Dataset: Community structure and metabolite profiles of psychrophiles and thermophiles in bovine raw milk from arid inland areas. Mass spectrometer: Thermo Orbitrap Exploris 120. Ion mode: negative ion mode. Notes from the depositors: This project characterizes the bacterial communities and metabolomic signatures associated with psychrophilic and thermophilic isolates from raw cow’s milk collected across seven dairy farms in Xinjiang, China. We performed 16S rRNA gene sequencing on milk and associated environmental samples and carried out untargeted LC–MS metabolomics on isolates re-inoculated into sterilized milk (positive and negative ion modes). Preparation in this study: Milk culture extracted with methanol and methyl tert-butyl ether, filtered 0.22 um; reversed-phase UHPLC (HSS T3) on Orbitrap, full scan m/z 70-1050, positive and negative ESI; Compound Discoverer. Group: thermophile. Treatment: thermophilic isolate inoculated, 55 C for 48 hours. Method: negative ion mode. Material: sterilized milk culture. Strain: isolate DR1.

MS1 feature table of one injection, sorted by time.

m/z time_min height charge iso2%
360.999 1.13 8.9e4 1 -
121.030 1.13 7.7e4 1 -
170.025 1.13 6.5e4 - -
125.036 1.13 6.4e4 - -
342.988 1.13 5.7e4 1 -
207.070 1.13 5.5e4 - -
164.036 1.13 5.1e4 - -
201.114 1.13 5.0e4 - -
252.064 1.13 4.8e4 - -
300.183 1.13 4.6e4 1 -
191.980 1.13 4.1e4 - -
185.083 1.13 4.0e4 - -
301.058 1.13 3.3e4 - -
172.099 1.13 3.3e4 - -
245.104 1.13 3.2e4 - -
196.062 1.13 2.8e4 - -
169.062 1.13 2.8e4 - -
159.067 1.13 2.7e4 - -
130.999 1.13 2.6e4 - -
167.036 1.13 2.6e4 - -
193.051 1.13 2.4e4 - -
180.016 1.13 2.2e4 - -
307.141 1.13 2.1e4 - -
183.031 1.13 2.1e4 - -
165.056 1.13 2.1e4 - -
315.074 1.13 2.1e4 - -
320.075 1.13 2.1e4 - -
161.082 1.13 2.0e4 - -
187.109 1.13 2.0e4 - -
199.098 1.13 2.0e4 - -
183.067 1.13 2.0e4 - -
172.022 1.13 2.0e4 - -
188.093 1.13 1.9e4 - -
255.125 1.13 1.8e4 - -
213.114 1.13 1.8e4 - -
402.153 1.13 1.7e4 - -
201.125 1.13 1.7e4 - -
226.037 1.13 1.7e4 - -
314.111 1.13 1.7e4 - -
267.087 1.13 1.7e4 - -
229.109 1.13 1.6e4 - -
162.903 1.13 1.5e4 - -
231.088 1.13 1.5e4 - -
327.109 1.14 2.7e4 - -
450.084 1.14 2.6e4 - -
341.069 1.14 1.9e4 - -
154.999 1.14 1.8e4 - -
291.016 1.14 1.5e4 - -
175.098 1.14 1.5e4 - -
182.046 1.14 2.4e5 1 -
206.014 1.14 1.1e5 - -
415.137 1.14 1.0e5 1 -
131.035 1.14 3.5e4 - -
267.109 1.14 2.1e4 - -
138.057 1.14 1.5e4 - -
134.895 1.15 2.0e5 - -
304.080 1.15 1.9e5 1 -
122.025 1.15 4.8e4 - -
296.100 1.15 3.9e4 - -
133.015 1.15 3.5e4 - -
135.895 1.15 2.7e4 - -
341.009 1.15 3.1e4 - -
359.020 1.16 3.2e4 1 -
117.929 1.16 1.0e5 - -
242.008 1.16 2.6e4 - -
225.018 1.17 1.7e5 1 -
214.989 1.18 2.7e4 - -
302.079 1.18 1.5e5 1 -
199.008 1.18 1.7e4 - -
164.072 1.19 2.4e5 1 -
411.179 1.19 7.2e4 1 -
136.892 1.19 6.7e4 - -
420.152 1.20 1.1e5 1 -
329.022 1.20 3.6e4 - -
493.206 1.20 3.3e4 1 -
232.060 1.20 2.6e4 - -
319.141 1.20 1.5e4 - -
346.024 1.20 2.0e5 1 2
114.935 1.20 5.3e4 - -
246.099 1.20 4.8e4 1 -
552.872 1.20 2.2e4 - -
188.057 1.21 2.6e4 - -
430.930 1.21 1.8e4 - -
117.929 1.22 1.1e5 - -
215.130 1.22 2.2e4 - -
416.897 1.23 2.4e4 - -
300.092 1.23 2.2e4 - -
149.025 1.23 1.5e4 - -
117.929 1.25 1.1e5 - -
194.917 1.25 2.4e4 - -
200.987 1.25 2.0e4 - -
446.907 1.26 2.7e4 - -
117.929 1.27 1.2e5 - -
484.884 1.27 2.8e4 - -
323.136 1.29 8.2e4 1 -
362.942 1.29 3.0e4 - -
306.121 1.30 3.7e4 - -
164.036 1.30 2.6e4 - -
294.954 1.30 2.4e4 - -
134.048 1.31 3.3e4 - -
